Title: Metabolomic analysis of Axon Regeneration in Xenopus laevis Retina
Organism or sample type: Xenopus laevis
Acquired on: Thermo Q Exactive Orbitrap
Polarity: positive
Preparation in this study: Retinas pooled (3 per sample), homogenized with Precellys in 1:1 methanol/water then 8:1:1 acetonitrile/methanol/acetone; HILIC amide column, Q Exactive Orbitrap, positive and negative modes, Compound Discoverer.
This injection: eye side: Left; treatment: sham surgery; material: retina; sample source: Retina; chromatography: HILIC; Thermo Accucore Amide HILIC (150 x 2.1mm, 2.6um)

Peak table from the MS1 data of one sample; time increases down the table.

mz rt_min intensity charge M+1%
141.102 0.12 1.7e5 - -
585.287 0.12 1.7e5 - -
370.367 0.12 1.7e5 - -
400.305 0.12 1.6e5 - -
242.247 0.12 1.6e5 - -
117.102 0.12 1.6e5 - -
280.190 0.12 1.6e5 - -
507.327 0.12 1.6e5 - -
796.540 0.12 1.6e5 - -
221.185 0.12 1.6e5 - -
226.951 0.12 1.6e5 - -
271.274 0.12 1.6e5 - -
368.288 0.12 1.6e5 - -
169.133 0.12 1.5e5 - -
176.143 0.12 1.5e5 - -
294.279 0.12 1.5e5 - -
747.403 0.12 1.5e5 - -
216.195 0.12 1.4e5 - -
286.273 0.12 1.4e5 - -
501.218 0.12 1.4e5 - -
81.988 0.12 1.4e5 - -
384.346 0.12 1.4e5 - -
347.167 0.12 1.4e5 - -
97.076 0.12 1.3e5 - -
123.092 0.12 1.3e5 - -
713.443 0.12 1.2e5 - -
91.054 0.12 1.2e5 - -
208.133 0.12 1.2e5 - -
216.159 0.12 1.2e5 - -
71.074 0.12 1.2e5 - -
130.086 0.12 1.2e5 - -
830.501 0.12 1.2e5 - -
87.092 0.15 2.9e5 - -
121.016 0.15 1.9e5 - -
87.708 0.17 8.4e5 - -
87.706 0.17 3.0e5 - -
789.378 0.17 2.9e5 - -
91.863 0.17 2.8e5 - -
87.709 0.17 2.7e5 - -
87.710 0.17 2.2e5 - -
87.706 0.17 2.0e5 - -
74.097 0.24 9.7e5 - -
87.100 0.25 1.6e5 - -
74.097 0.36 1.1e6 - -
449.286 0.41 1.3e6 - -
478.292 0.41 1.2e6 - -
483.247 0.41 1.2e6 - -
196.206 0.41 1.2e6 1 15
277.104 0.41 1.2e6 - -
414.335 0.41 1.2e6 1 38
314.304 0.41 1.1e6 - -
146.980 0.41 1.1e6 - -
719.352 0.41 1.1e6 1 36
348.325 0.41 1.1e6 - -
571.299 0.41 1.1e6 - -
368.424 0.41 1.1e6 - -
111.092 0.41 1.1e6 - -
106.065 0.41 1.1e6 - -
100.112 0.41 1.1e6 - -
537.338 0.41 1.1e6 - -
437.235 0.41 1.1e6 - -
366.291 0.41 1.1e6 1 22
233.078 0.41 1.1e6 - -
371.091 0.41 1.0e6 - -
708.488 0.41 1.0e6 1 39
130.159 0.41 1.0e6 - -
742.448 0.41 1.0e6 1 38
127.123 0.41 1.0e6 - -
182.190 0.41 1.0e6 - -
313.320 0.41 1.0e6 - -
581.365 0.41 9.7e5 - -
212.149 0.41 9.6e5 - -
205.191 0.41 9.5e5 - -
615.326 0.41 9.4e5 - -
129.138 0.41 9.4e5 - -
122.096 0.41 9.0e5 - -
625.390 0.41 9.0e5 1 24
87.092 0.41 9.0e5 - -
108.081 0.41 8.9e5 - -
195.122 0.41 8.9e5 - -
174.148 0.41 8.9e5 - -
372.258 0.41 8.6e5 - -
472.362 0.41 8.5e5 - -
188.164 0.41 8.5e5 - -
308.242 0.41 8.5e5 - -
270.315 0.41 8.3e5 - -
497.235 0.41 8.3e5 - -
330.315 0.41 8.3e5 - -
338.260 0.41 8.1e5 - -
240.180 0.41 8.1e5 - -
302.284 0.41 8.1e5 - -
729.417 0.41 7.9e5 - -
520.332 0.41 7.7e5 - -
312.362 0.41 7.4e5 - -
94.065 0.41 7.2e5 - -
506.323 0.41 7.2e5 - -
255.156 0.41 7.1e5 - -
136.112 0.41 7.1e5 - -
172.169 0.41 7.0e5 - -
763.378 0.41 6.7e5 1 45
155.154 0.41 6.7e5 - -
499.221 0.41 6.5e5 - -
465.260 0.41 6.5e5 - -
254.284 0.41 6.4e5 - -
342.101 0.41 6.4e5 - -
193.181 0.41 6.2e5 - -
374.341 0.41 6.2e5 - -
114.128 0.41 6.2e5 - -
387.086 0.41 6.1e5 - -
91.054 0.41 6.1e5 - -
541.261 0.41 6.1e5 - -
280.299 0.41 6.0e5 - -
121.016 0.41 6.0e5 - -
405.260 0.41 5.7e5 - -
786.474 0.41 5.7e5 - -
285.289 0.41 5.7e5 - -
202.180 0.41 5.5e5 - -
144.138 0.41 5.5e5 - -
516.388 0.41 5.5e5 - -
752.513 0.41 5.5e5 1 41
400.305 0.41 5.4e5 - -
564.358 0.41 5.4e5 - -
425.286 0.41 5.4e5 - -
336.273 0.41 5.3e5 - -
258.278 0.41 5.3e5 - -
659.351 0.41 5.2e5 - -
121.974 0.41 5.1e5 - -
481.261 0.41 5.1e5 - -
97.076 0.41 5.0e5 - -
158.154 0.41 5.0e5 - -
81.988 0.41 5.0e5 - -
145.133 0.41 5.0e5 - -
434.265 0.41 4.9e5 - -
251.185 0.41 4.9e5 - -
173.078 0.41 4.9e5 - -
71.082 0.41 4.9e5 - -
272.294 0.41 4.9e5 - -
239.148 0.41 4.9e5 - -
428.336 0.41 4.8e5 - -
439.221 0.41 4.8e5 - -
703.378 0.41 4.8e5 - -
480.289 0.41 4.7e5 - -
169.169 0.41 4.6e5 - -
416.284 0.41 4.6e5 - -
462.297 0.41 4.6e5 - -
268.211 0.41 4.6e5 - -
186.185 0.41 4.6e5 - -
165.138 0.41 4.6e5 - -
116.143 0.41 4.5e5 - -
74.072 0.41 4.5e5 - -
296.242 0.41 4.5e5 - -
183.162 0.41 4.4e5 - -
545.244 0.41 4.4e5 - -
210.133 0.41 4.3e5 - -
148.096 0.41 4.2e5 - -
71.074 0.41 4.2e5 - -
240.967 0.41 4.1e5 - -
164.143 0.41 4.0e5 - -
134.096 0.41 3.9e5 - -
550.349 0.41 3.9e5 - -
90.977 0.41 3.9e5 - -
156.042 0.41 3.8e5 - -
389.250 0.41 3.8e5 - -
115.123 0.41 3.6e5 - -
773.443 0.41 3.5e5 - -
525.287 0.41 3.5e5 - -
117.102 0.41 3.4e5 - -
120.081 0.41 3.4e5 - -
560.414 0.41 3.3e5 - -
143.118 0.41 3.2e5 - -
114.066 0.41 3.2e5 - -
214.216 0.41 3.1e5 - -
391.192 0.41 3.0e5 - -
289.140 0.41 2.9e5 - -
158.964 0.41 2.9e5 - -
250.201 0.41 2.9e5 - -
511.084 0.41 2.8e5 - -
347.130 0.41 2.8e5 - -
594.375 0.41 2.6e5 - -
144.102 0.41 2.6e5 - -
373.218 0.41 2.5e5 - -
329.193 0.41 2.5e5 - -
608.383 0.41 2.5e5 - -
299.305 0.41 2.4e5 - -
830.500 0.41 2.3e5 - -
280.190 0.41 2.3e5 - -
271.151 0.41 2.2e5 - -
317.048 0.41 2.2e5 - -
796.539 0.41 2.1e5 - -
169.133 0.41 2.1e5 - -
159.112 0.41 2.0e5 - -
87.709 0.41 2.0e5 - -
788.471 0.41 2.0e5 - -
354.284 0.41 1.9e5 - -
123.971 0.41 1.9e5 - -
283.174 0.41 1.8e5 - -
488.357 0.52 1.2e6 1 30
654.396 0.52 1.2e6 1 37
144.982 0.52 1.2e6 - -
522.318 0.52 1.1e6 1 25
